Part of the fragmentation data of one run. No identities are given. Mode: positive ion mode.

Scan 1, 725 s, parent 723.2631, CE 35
mass | 219.065 | 306.222 | 331.192 | 404.320 | 433.214 | 446.422 | 470.483 | 486.736 | 490.096 | 515.486 | 541.383 | 558.368 | 559.436 | 576.419 | 603.587 | 605.367 | 607.418 | 608.502 | 651.462 | 659.770 | 669.234 | 686.337 | 687.377 | 688.420 | 704.382 | 705.385 | 706.359 | 714.789
int | 1000 | 60 | 158 | 68 | 171 | 62 | 56 | 87 | 72 | 96 | 119 | 123 | 128 | 63 | 60 | 147 | 88 | 72 | 75 | 69 | 100 | 182 | 195 | 57 | 305 | 649 | 93 | 70

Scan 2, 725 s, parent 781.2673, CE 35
mass | 370.219 | 435.438 | 450.381 | 502.133 | 515.330 | 516.605 | 519.464 | 528.147 | 536.066 | 557.327 | 631.435 | 634.266 | 635.409 | 640.553 | 649.055 | 652.429 | 653.524 | 657.474 | 665.637 | 675.308 | 694.551 | 719.413 | 727.524 | 736.593 | 746.530 | 763.499 | 764.361 | 772.056
int | 196 | 84 | 161 | 113 | 280 | 107 | 215 | 192 | 85 | 247 | 105 | 177 | 203 | 95 | 852 | 411 | 380 | 85 | 159 | 234 | 228 | 206 | 112 | 438 | 261 | 1000 | 495 | 146

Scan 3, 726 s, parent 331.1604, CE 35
mass | 129.954 | 147.043 | 157.027 | 185.002 | 244.079 | 279.158 | 296.092 | 313.181 | 314.154 | 322.039
int | 328 | 1000 | 236 | 946 | 533 | 66 | 236 | 621 | 402 | 172

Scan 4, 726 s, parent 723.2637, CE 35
mass | 217.909 | 219.097 | 331.338 | 375.223 | 433.300 | 453.987 | 463.493 | 465.383 | 472.480 | 505.032 | 507.187 | 515.211 | 523.348 | 551.727 | 561.120 | 576.473 | 577.398 | 594.388 | 605.386 | 607.093 | 608.436 | 652.108 | 668.183 | 669.371 | 686.244 | 704.408 | 705.372 | 706.191
int | 110 | 1000 | 231 | 90 | 67 | 104 | 67 | 64 | 122 | 128 | 175 | 102 | 72 | 79 | 167 | 67 | 94 | 64 | 136 | 111 | 232 | 84 | 94 | 177 | 115 | 544 | 580 | 112

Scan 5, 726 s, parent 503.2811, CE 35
mass | 261.189 | 374.243 | 468.363 | 484.758 | 485.383 | 486.386
int | 70 | 43 | 53 | 81 | 1000 | 58

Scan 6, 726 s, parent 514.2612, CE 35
mass | 212.133 | 214.032 | 222.080 | 223.080 | 226.177 | 239.259 | 240.156 | 257.199 | 258.221 | 275.143 | 301.219 | 324.221 | 325.330 | 342.235 | 350.208 | 351.193 | 368.168 | 369.054 | 385.328 | 386.335 | 397.295 | 452.278 | 462.304 | 479.264 | 480.235 | 495.460 | 496.371 | 497.350
int | 66 | 48 | 212 | 61 | 74 | 171 | 615 | 309 | 325 | 242 | 85 | 362 | 84 | 200 | 176 | 209 | 906 | 78 | 72 | 74 | 42 | 43 | 102 | 185 | 75 | 68 | 506 | 1000

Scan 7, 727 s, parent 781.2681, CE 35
mass | 259.078 | 277.057 | 406.197 | 433.270 | 448.303 | 519.548 | 526.227 | 538.312 | 547.434 | 595.294 | 634.805 | 652.451 | 658.334 | 659.383 | 665.439 | 667.603 | 691.093 | 694.771 | 719.449 | 726.252 | 727.471 | 744.460 | 745.383 | 746.548 | 762.259 | 763.354 | 764.264
int | 164 | 137 | 65 | 67 | 45 | 188 | 65 | 80 | 41 | 61 | 123 | 129 | 62 | 42 | 72 | 51 | 48 | 77 | 84 | 42 | 45 | 146 | 62 | 116 | 390 | 1000 | 525

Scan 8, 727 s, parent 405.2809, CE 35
mass | 288.216 | 289.225 | 388.306
int | 1000 | 986 | 57

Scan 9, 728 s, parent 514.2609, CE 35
mass | 222.044 | 226.084 | 240.084 | 257.136 | 258.223 | 275.241 | 324.190 | 325.266 | 342.214 | 350.210 | 351.250 | 368.146 | 369.213 | 385.310 | 386.314 | 434.388 | 439.473 | 462.315 | 479.257 | 480.368 | 495.422 | 496.327 | 497.315
int | 289 | 45 | 571 | 306 | 270 | 191 | 196 | 66 | 118 | 152 | 260 | 701 | 83 | 65 | 104 | 42 | 42 | 112 | 145 | 96 | 64 | 405 | 1000

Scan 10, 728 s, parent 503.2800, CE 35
mass | 261.180 | 339.166 | 374.311 | 468.396 | 484.757 | 485.373
int | 71 | 44 | 42 | 54 | 81 | 1000

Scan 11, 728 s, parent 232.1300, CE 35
mass | 132.927 | 214.102 | 215.057
int | 587 | 114 | 1000

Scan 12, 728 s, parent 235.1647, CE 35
mass | 117.932 | 132.054
int | 1000 | 68

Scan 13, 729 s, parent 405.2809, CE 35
mass | 288.273 | 289.338 | 388.315
int | 891 | 1000 | 54

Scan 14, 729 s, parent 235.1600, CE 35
mass | 118.005 | 131.978
int | 1000 | 74

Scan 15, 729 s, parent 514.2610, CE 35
mass | 146.994 | 212.084 | 222.173 | 239.149 | 240.165 | 257.082 | 258.156 | 275.214 | 323.004 | 324.273 | 325.251 | 340.121 | 342.204 | 350.151 | 351.194 | 368.134 | 369.266 | 385.335 | 386.249 | 434.316 | 462.275 | 479.373 | 480.339 | 483.449 | 495.363 | 496.350 | 497.440
int | 83 | 42 | 229 | 147 | 774 | 318 | 399 | 352 | 50 | 188 | 59 | 44 | 107 | 108 | 178 | 818 | 82 | 68 | 52 | 55 | 152 | 165 | 87 | 43 | 66 | 492 | 1000

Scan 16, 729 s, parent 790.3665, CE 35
mass | 476.369 | 572.344 | 591.351 | 701.497 | 719.552 | 755.541 | 772.408 | 773.413
int | 1000 | 43 | 255 | 56 | 41 | 41 | 82 | 40

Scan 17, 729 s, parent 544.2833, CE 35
mass | 197.063 | 370.181 | 388.222 | 425.298 | 426.366 | 443.388 | 465.301 | 482.382 | 483.409 | 500.354 | 509.375 | 526.362 | 527.375 | 528.350
int | 44 | 52 | 81 | 81 | 88 | 333 | 176 | 500 | 62 | 101 | 87 | 401 | 1000 | 51

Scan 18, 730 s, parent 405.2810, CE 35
mass | 288.255 | 289.212 | 388.279
int | 611 | 1000 | 62

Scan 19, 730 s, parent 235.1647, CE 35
mass | 117.963 | 132.072
int | 1000 | 72

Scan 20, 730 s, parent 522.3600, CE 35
mass | 324.909 | 403.439 | 405.207 | 450.415 | 458.414 | 468.326 | 486.715 | 504.366 | 505.029 | 512.764 | 513.605
int | 107 | 57 | 1000 | 50 | 66 | 44 | 389 | 390 | 136 | 60 | 97

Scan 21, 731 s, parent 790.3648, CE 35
mass | 476.330 | 572.365 | 591.402 | 719.502 | 755.560 | 772.464
int | 1000 | 41 | 216 | 46 | 58 | 86

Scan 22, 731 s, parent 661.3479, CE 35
mass | 230.110 | 303.233 | 331.227 | 341.344 | 357.380 | 359.250 | 373.415 | 385.256 | 386.322 | 396.244 | 414.164 | 423.246 | 432.193 | 440.344 | 442.273 | 458.306 | 497.339 | 515.419 | 543.738 | 544.516 | 608.403 | 617.406 | 625.396 | 626.352 | 642.809 | 643.486 | 644.406
int | 45 | 45 | 95 | 82 | 41 | 409 | 46 | 121 | 44 | 109 | 166 | 50 | 96 | 81 | 59 | 1000 | 149 | 792 | 48 | 254 | 83 | 62 | 62 | 183 | 216 | 430 | 424

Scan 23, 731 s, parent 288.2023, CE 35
mass | 156.067 | 157.094 | 158.109 | 175.067 | 229.168 | 253.159 | 270.196 | 271.209
int | 86 | 81 | 75 | 392 | 124 | 153 | 278 | 1000

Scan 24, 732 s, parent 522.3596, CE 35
mass | 253.155 | 262.169 | 280.852 | 294.279 | 323.183 | 343.094 | 357.185 | 360.424 | 394.405 | 399.201 | 403.140 | 405.307 | 417.101 | 419.505 | 433.222 | 435.237 | 455.423 | 456.252 | 457.010 | 458.471 | 464.372 | 486.331 | 487.333 | 495.374 | 504.300 | 505.231 | 510.859 | 513.165
int | 59 | 71 | 94 | 80 | 95 | 79 | 49 | 81 | 46 | 120 | 59 | 125 | 81 | 52 | 50 | 48 | 51 | 45 | 60 | 323 | 44 | 123 | 202 | 58 | 1000 | 400 | 53 | 655

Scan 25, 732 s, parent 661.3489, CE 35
mass | 230.203 | 286.291 | 303.211 | 329.270 | 331.156 | 341.298 | 359.380 | 385.340 | 396.375 | 414.376 | 423.417 | 432.300 | 440.309 | 442.273 | 458.306 | 496.303 | 497.377 | 515.331 | 544.445 | 608.326 | 625.323 | 626.399 | 642.475 | 643.381 | 644.425
int | 73 | 62 | 41 | 80 | 66 | 110 | 359 | 123 | 81 | 132 | 44 | 98 | 66 | 55 | 1000 | 72 | 145 | 893 | 295 | 50 | 53 | 166 | 95 | 408 | 447

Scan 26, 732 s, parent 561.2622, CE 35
mass | 219.020 | 343.265 | 446.306 | 472.271 | 490.332 | 543.510 | 544.391
int | 62 | 52 | 1000 | 70 | 49 | 60 | 57

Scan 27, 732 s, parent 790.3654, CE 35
mass | 476.417 | 591.484 | 772.548 | 773.471
int | 1000 | 215 | 63 | 47

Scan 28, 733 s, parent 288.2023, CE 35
mass | 156.095 | 156.993 | 158.103 | 175.048 | 228.213 | 229.217 | 253.186 | 270.238 | 271.180
int | 96 | 82 | 60 | 379 | 68 | 138 | 149 | 267 | 1000

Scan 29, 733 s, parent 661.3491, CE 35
mass | 230.192 | 329.203 | 331.298 | 341.154 | 359.303 | 385.286 | 396.151 | 414.258 | 423.333 | 424.389 | 430.401 | 432.210 | 440.320 | 442.302 | 458.410 | 497.370 | 515.356 | 533.437 | 544.456 | 608.368 | 617.559 | 625.383 | 626.393 | 642.631 | 643.359 | 644.371
int | 103 | 44 | 53 | 71 | 402 | 163 | 65 | 166 | 40 | 41 | 48 | 150 | 142 | 70 | 1000 | 178 | 713 | 45 | 180 | 76 | 73 | 112 | 174 | 76 | 430 | 356

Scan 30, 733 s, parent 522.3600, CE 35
mass | 324.685 | 405.146 | 486.154 | 486.875 | 504.401
int | 47 | 1000 | 48 | 163 | 129

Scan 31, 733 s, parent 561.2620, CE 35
mass | 219.045 | 343.204 | 446.329 | 455.223 | 472.391 | 543.367 | 544.326
int | 48 | 52 | 1000 | 42 | 64 | 67 | 76

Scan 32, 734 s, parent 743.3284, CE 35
mass | 354.308 | 469.245 | 486.300 | 593.346 | 611.375 | 707.511 | 708.398 | 725.296 | 726.437
int | 129 | 72 | 1000 | 389 | 49 | 65 | 60 | 320 | 47

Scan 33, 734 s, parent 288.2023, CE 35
mass | 156.106 | 157.012 | 158.067 | 175.070 | 228.203 | 229.129 | 253.189 | 270.231 | 271.187
int | 85 | 112 | 74 | 372 | 90 | 151 | 146 | 258 | 1000

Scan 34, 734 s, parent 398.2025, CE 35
mass | 155.978 | 267.196 | 285.071 | 362.260 | 363.300 | 380.269 | 389.083
int | 1000 | 70 | 165 | 136 | 482 | 479 | 42

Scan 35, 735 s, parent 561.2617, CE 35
mass | 219.139 | 343.209 | 375.305 | 446.327 | 472.233 | 490.438 | 543.403 | 544.451
int | 42 | 60 | 47 | 1000 | 51 | 58 | 72 | 65

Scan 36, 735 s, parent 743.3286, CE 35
mass | 354.281 | 469.311 | 486.303 | 593.359 | 611.313 | 707.386 | 725.359 | 726.328
int | 145 | 69 | 1000 | 354 | 70 | 54 | 278 | 49

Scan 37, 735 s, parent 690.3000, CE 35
mass | 359.278 | 474.317 | 488.364 | 571.342 | 628.455 | 646.493 | 671.429 | 672.462 | 673.483
int | 173 | 1000 | 212 | 49 | 68 | 104 | 71 | 263 | 153

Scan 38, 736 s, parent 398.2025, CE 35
mass | 156.009 | 251.131 | 267.200 | 285.215 | 362.325 | 363.250 | 380.240
int | 1000 | 41 | 72 | 188 | 192 | 485 | 514

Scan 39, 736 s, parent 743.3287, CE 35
mass | 354.215 | 469.310 | 486.277 | 593.274 | 611.280 | 707.386 | 708.371 | 724.717 | 725.352 | 726.425
int | 133 | 84 | 1000 | 430 | 74 | 65 | 52 | 92 | 249 | 61

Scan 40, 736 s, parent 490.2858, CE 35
mass | 230.122 | 242.093 | 243.156 | 248.203 | 344.254 | 353.243 | 359.173 | 371.303 | 373.260 | 377.240 | 454.398 | 455.439 | 471.737 | 472.367 | 473.363
int | 181 | 172 | 53 | 760 | 112 | 50 | 40 | 403 | 170 | 83 | 161 | 84 | 145 | 1000 | 40

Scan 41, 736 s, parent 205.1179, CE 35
mass | 72.004 | 159.030 | 176.936 | 187.015
int | 443 | 93 | 91 | 1000

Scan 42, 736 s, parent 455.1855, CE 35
mass | 188.148 | 251.154 | 276.140 | 287.192 | 293.997 | 308.138 | 347.112 | 365.136 | 420.251 | 436.438 | 437.115 | 446.461
int | 90 | 64 | 387 | 111 | 73 | 74 | 1000 | 88 | 60 | 154 | 942 | 67

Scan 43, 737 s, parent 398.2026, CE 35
mass | 155.992 | 267.210 | 285.240 | 362.374 | 363.275 | 380.260
int | 1000 | 54 | 139 | 163 | 425 | 456

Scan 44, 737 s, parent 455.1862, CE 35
mass | 162.092 | 188.050 | 276.039 | 287.210 | 293.996 | 347.114 | 365.213 | 437.139
int | 47 | 90 | 358 | 129 | 122 | 939 | 75 | 1000

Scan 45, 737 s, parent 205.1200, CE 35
mass | 71.979 | 159.103 | 187.103
int | 438 | 74 | 1000

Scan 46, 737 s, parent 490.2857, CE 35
mass | 197.235 | 230.209 | 231.071 | 242.157 | 248.138 | 326.249 | 344.189 | 359.249 | 371.222 | 373.373 | 375.204 | 377.353 | 454.332 | 455.322 | 472.294 | 473.242
int | 42 | 183 | 41 | 222 | 876 | 43 | 99 | 76 | 410 | 249 | 42 | 110 | 193 | 77 | 1000 | 66

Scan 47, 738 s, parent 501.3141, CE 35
mass | 369.292 | 387.293 | 484.329
int | 100 | 208 | 1000

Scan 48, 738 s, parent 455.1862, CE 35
mass | 188.070 | 276.168 | 287.136 | 294.067 | 347.096 | 365.055 | 437.067
int | 65 | 390 | 172 | 115 | 923 | 72 | 1000

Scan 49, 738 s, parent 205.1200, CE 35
mass | 71.967 | 158.967 | 176.955 | 187.084
int | 469 | 65 | 83 | 1000

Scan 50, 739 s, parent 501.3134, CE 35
mass | 369.299 | 387.315 | 484.332
int | 95 | 203 | 1000

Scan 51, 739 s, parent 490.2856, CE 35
mass | 212.026 | 213.185 | 230.157 | 231.106 | 242.087 | 243.071 | 248.145 | 262.148 | 344.351 | 359.080 | 371.321 | 373.337 | 375.351 | 377.338 | 428.217 | 454.346 | 455.309 | 471.466 | 472.352 | 473.347
int | 45 | 44 | 182 | 59 | 217 | 47 | 906 | 42 | 90 | 48 | 373 | 107 | 49 | 63 | 43 | 157 | 71 | 118 | 1000 | 44

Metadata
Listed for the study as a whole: food metagenome, blank sample
Instrument: LTQ-FT (Thermo Fisher Scientific)
Run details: organism: food metagenome; food: Natto
Title: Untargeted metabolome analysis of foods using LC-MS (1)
